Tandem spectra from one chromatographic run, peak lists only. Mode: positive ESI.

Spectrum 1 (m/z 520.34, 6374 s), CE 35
strong (>30%): 502.4988
medium (5-30%): 184.1247 282.1343 481.6928 491.1367 491.9282 494.3540 500.2205 505.2221 513.7612

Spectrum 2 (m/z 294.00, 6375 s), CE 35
strong (>30%): 276.0743
medium (5-30%): 233.8665 257.9985
weak (<5%): 173.9432 199.8135 240.0941 252.0572 253.0089 271.7729 284.8334

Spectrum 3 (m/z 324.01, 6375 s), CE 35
strong (>30%): 268.2299
medium (5-30%): 234.0632 269.8671 288.1261 305.9445 315.1013
weak (<5%): 185.9129 212.0710 251.9379 293.8179

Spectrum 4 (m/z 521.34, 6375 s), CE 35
strong (>30%): 453.8328 479.8765 493.9921 498.2606 501.8311 502.7281 503.5468 505.0353 511.7721 512.3738

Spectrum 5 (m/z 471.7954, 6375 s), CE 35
strong (>30%): 267.1544 438.9458 443.7285 444.6947 449.4797 452.0367 466.3860
medium (5-30%): 282.7308 409.3058 453.4738

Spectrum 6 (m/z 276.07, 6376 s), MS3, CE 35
strong (>30%): 173.9369 198.0502 199.7968 210.0717 227.9051 240.0156 245.9003 258.0625
medium (5-30%): 169.9570 252.9397

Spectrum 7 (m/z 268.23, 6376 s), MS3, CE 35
strong (>30%): 212.1555
medium (5-30%): 252.1851
weak (<5%): 184.0311

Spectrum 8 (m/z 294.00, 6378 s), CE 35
strong (>30%): 276.0253
medium (5-30%): 204.0586 233.9999 257.9913
weak (<5%): 173.8325 197.9984 209.9193 239.9426 252.8607 265.0806

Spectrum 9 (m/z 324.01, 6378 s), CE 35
strong (>30%): 268.1448
medium (5-30%): 233.9922 269.8513 287.9603 305.9415
weak (<5%): 186.0059 212.1585 239.7914 258.0425 314.9039

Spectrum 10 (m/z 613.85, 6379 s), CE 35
strong (>30%): 544.6445 585.0938 590.3465 596.0894

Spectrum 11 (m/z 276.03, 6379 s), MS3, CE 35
strong (>30%): 173.9815 198.0357 199.9308 227.9309 240.0441 258.0191
medium (5-30%): 204.0779 209.8953 215.7444 245.8697

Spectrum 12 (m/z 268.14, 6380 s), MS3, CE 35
strong (>30%): 212.0590
medium (5-30%): 252.1455

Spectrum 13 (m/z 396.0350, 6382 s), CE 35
strong (>30%): 275.9737 336.1431 337.0060 378.0353 386.3941
medium (5-30%): 276.9342 338.0648 364.2256 377.4232 381.0580

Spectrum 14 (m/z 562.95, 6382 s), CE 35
strong (>30%): 425.3561 468.7148 502.9726 509.8058 513.0517 517.0091 519.9647 524.0768 533.3566 545.2896

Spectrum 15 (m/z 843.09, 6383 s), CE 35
strong (>30%): 764.1819 784.3543 827.9212
medium (5-30%): 302.1285 649.9788 689.4559 806.9782

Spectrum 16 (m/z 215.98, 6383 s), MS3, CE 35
strong (>30%): 169.8336 186.9032 197.9598
medium (5-30%): 139.9947 144.0128 157.8524 168.8414 186.1907 187.8769
weak (<5%): 173.8144

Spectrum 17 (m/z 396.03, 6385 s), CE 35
strong (>30%): 215.9747 233.9576 276.0222 335.8918 378.0869
medium (5-30%): 337.0723 338.0284 352.0365 366.3755 386.7321

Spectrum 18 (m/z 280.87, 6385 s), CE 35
strong (>30%): 262.9022 265.0657
medium (5-30%): 248.9777 260.3282
weak (<5%): 220.0226 221.0651 235.1203 245.1629 257.9597 265.9768

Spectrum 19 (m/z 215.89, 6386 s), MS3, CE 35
strong (>30%): 169.8536 186.9055 197.8767
medium (5-30%): 141.7407 143.9272 157.7987 160.7618 186.0093 187.9066
weak (<5%): 120.0517

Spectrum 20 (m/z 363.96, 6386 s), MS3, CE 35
strong (>30%): 318.8149 319.8441
medium (5-30%): 273.8813
weak (<5%): 202.0185 291.9384 320.8925

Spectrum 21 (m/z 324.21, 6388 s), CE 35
strong (>30%): 268.1883
medium (5-30%): 233.9793 269.9665 287.9412 306.0052
weak (<5%): 195.8112 212.1679 246.7494 263.9491 296.9158

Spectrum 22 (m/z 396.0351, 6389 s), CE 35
strong (>30%): 234.0726 275.9493 335.9501 336.8812 377.9304
medium (5-30%): 304.0102 306.0261 338.0208 365.8656 366.9314

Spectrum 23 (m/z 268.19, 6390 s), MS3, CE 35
strong (>30%): 212.1552
medium (5-30%): 252.2235
weak (<5%): 166.1456 184.1602 225.1628

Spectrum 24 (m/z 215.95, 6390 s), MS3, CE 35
strong (>30%): 157.8919 169.9242 186.9704 197.9044
medium (5-30%): 131.9785 144.0060 173.5949 186.1506 188.0390
weak (<5%): 125.8318

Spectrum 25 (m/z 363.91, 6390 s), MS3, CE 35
strong (>30%): 318.8171 319.8988
weak (<5%): 273.6691 291.4742 321.0391

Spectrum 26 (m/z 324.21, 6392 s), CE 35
strong (>30%): 268.0720
medium (5-30%): 234.0968 257.9619 287.9951 306.0865
weak (<5%): 197.7922 212.2036 251.9624 269.9194 318.8805

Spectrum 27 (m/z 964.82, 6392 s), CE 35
strong (>30%): 721.2165 799.9614 864.0507

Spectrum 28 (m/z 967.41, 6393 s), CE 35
strong (>30%): 276.0143 334.4328 805.5058

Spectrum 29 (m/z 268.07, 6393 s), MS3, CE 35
strong (>30%): 212.1160
medium (5-30%): 166.3135
weak (<5%): 252.1660

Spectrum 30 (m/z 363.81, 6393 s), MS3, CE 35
strong (>30%): 318.7400 319.9166
weak (<5%): 182.5316 273.9762 336.9057

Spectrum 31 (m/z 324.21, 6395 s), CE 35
strong (>30%): 268.2346
medium (5-30%): 233.9961 269.8883 287.9412 306.1132
weak (<5%): 185.8387 212.0280 239.9624 308.3127 309.2250

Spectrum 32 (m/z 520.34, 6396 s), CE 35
strong (>30%): 472.1878 484.0279 498.3123 501.6821 512.0369
medium (5-30%): 474.5244

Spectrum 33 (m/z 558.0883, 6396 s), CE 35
strong (>30%): 160.7589 394.5652 438.9795 539.3998
medium (5-30%): 494.2780

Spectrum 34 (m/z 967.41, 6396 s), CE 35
strong (>30%): 660.6572 845.7576 948.8181

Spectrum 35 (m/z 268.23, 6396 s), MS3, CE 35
strong (>30%): 212.0863
weak (<5%): 149.1289 225.4964 251.9941

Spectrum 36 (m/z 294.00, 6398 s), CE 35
strong (>30%): 276.0527
medium (5-30%): 234.0134 252.8481
weak (<5%): 186.0119 197.9567 203.9759 240.0995 257.7624 264.1320 270.8824

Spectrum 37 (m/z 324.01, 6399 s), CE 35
strong (>30%): 268.2982
medium (5-30%): 234.0266 288.0282 294.8517 299.8119 305.8161 310.0733
weak (<5%): 227.8648 278.0458 296.9126

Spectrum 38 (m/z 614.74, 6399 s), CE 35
strong (>30%): 163.1616

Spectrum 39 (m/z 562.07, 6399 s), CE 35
strong (>30%): 541.4244 543.5088 553.0255
medium (5-30%): 444.0177 450.8579 485.2747 496.9656

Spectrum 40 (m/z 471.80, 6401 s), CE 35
strong (>30%): 411.9230 432.1567 433.0762 442.1142 447.2074 448.0006 453.9029 456.2916 461.2536 462.4680

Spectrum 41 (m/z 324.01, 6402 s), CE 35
strong (>30%): 268.2059
medium (5-30%): 288.0226 301.0660 305.9731
weak (<5%): 211.9282 215.8989 234.0530 251.9796 269.9404 284.3453

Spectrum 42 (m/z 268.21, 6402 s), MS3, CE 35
strong (>30%): 212.1463
medium (5-30%): 252.0817
weak (<5%): 156.2561 183.9201

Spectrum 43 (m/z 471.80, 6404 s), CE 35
strong (>30%): 458.2181 460.2243
medium (5-30%): 310.2490 312.8316 418.2483 431.0009 447.1092

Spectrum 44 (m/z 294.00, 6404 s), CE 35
strong (>30%): 276.0717
medium (5-30%): 233.9924 239.9853 257.7890
weak (<5%): 173.8922 182.0822 212.8522 218.0100 285.3370

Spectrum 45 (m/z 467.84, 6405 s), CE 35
strong (>30%): 363.7032 408.9238 446.4258 448.2521 454.2202
medium (5-30%): 423.9522 450.9387

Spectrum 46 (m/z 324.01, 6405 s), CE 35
strong (>30%): 268.1284
medium (5-30%): 212.1548 233.9993 269.8747 287.8862 305.8116
weak (<5%): 203.7923 258.0639 300.8797 301.9496

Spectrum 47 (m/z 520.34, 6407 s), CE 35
strong (>30%): 481.9250 502.3770 511.2892
medium (5-30%): 184.1535 446.1274 461.8418 467.4919 469.0768 503.0034 504.3047

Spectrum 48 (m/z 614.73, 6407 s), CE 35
strong (>30%): 518.4519 576.3626 593.7139 599.0600 609.5480
medium (5-30%): 497.0398 509.9333 516.6998 579.3221 586.5860

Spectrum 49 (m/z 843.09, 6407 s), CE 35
strong (>30%): 690.8146 790.5583
medium (5-30%): 713.4069 797.9571 801.4907

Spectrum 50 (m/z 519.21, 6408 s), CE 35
strong (>30%): 471.7425

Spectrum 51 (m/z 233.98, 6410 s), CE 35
strong (>30%): 215.9996
medium (5-30%): 186.0602 203.8361
weak (<5%): 189.8471

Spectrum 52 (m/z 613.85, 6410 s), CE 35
strong (>30%): 603.9186 605.4306
medium (5-30%): 515.1694 567.8653 581.6750

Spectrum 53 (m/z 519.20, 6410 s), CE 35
strong (>30%): 470.0344 510.5842

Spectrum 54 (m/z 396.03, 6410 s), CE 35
strong (>30%): 233.8995 276.0673 305.8822 336.0703 338.1897 378.0963
medium (5-30%): 216.0151 294.0136 307.1046 364.3974

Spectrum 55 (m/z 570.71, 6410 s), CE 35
strong (>30%): 496.9085
medium (5-30%): 476.1227 480.8411 519.0596 530.1435 532.1209 537.8321 551.2946
weak (<5%): 465.1000 526.9179

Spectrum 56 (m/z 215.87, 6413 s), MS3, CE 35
strong (>30%): 169.9877 187.0452 198.0034
medium (5-30%): 147.9444 157.8810 185.8313
weak (<5%): 161.2323 188.1667

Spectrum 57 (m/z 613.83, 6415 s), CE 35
strong (>30%): 523.8725 582.3881 595.0861
medium (5-30%): 560.4461 596.4268

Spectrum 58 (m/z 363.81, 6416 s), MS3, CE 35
strong (>30%): 318.8878 319.8636
medium (5-30%): 291.9378
weak (<5%): 202.0388 320.7556 336.3615 337.3563

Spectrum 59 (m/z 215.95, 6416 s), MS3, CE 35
strong (>30%): 169.9820 186.8936 197.9308
medium (5-30%): 131.8555 141.9079 143.8234 157.8763 160.9490 171.9111
weak (<5%): 187.9082

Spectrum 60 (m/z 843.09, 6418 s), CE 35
strong (>30%): 472.1180 712.3669 801.4394

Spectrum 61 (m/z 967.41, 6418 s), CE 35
strong (>30%): 807.8998

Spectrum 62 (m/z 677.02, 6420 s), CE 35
strong (>30%): 603.7886 618.4434
medium (5-30%): 336.6417

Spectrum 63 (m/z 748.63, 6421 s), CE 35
strong (>30%): 510.5261 624.5602

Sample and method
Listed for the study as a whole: food metagenome, blank sample
Acquired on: LTQ-FT (Thermo Fisher Scientific)
Run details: food: Bread; organism: food metagenome
Study: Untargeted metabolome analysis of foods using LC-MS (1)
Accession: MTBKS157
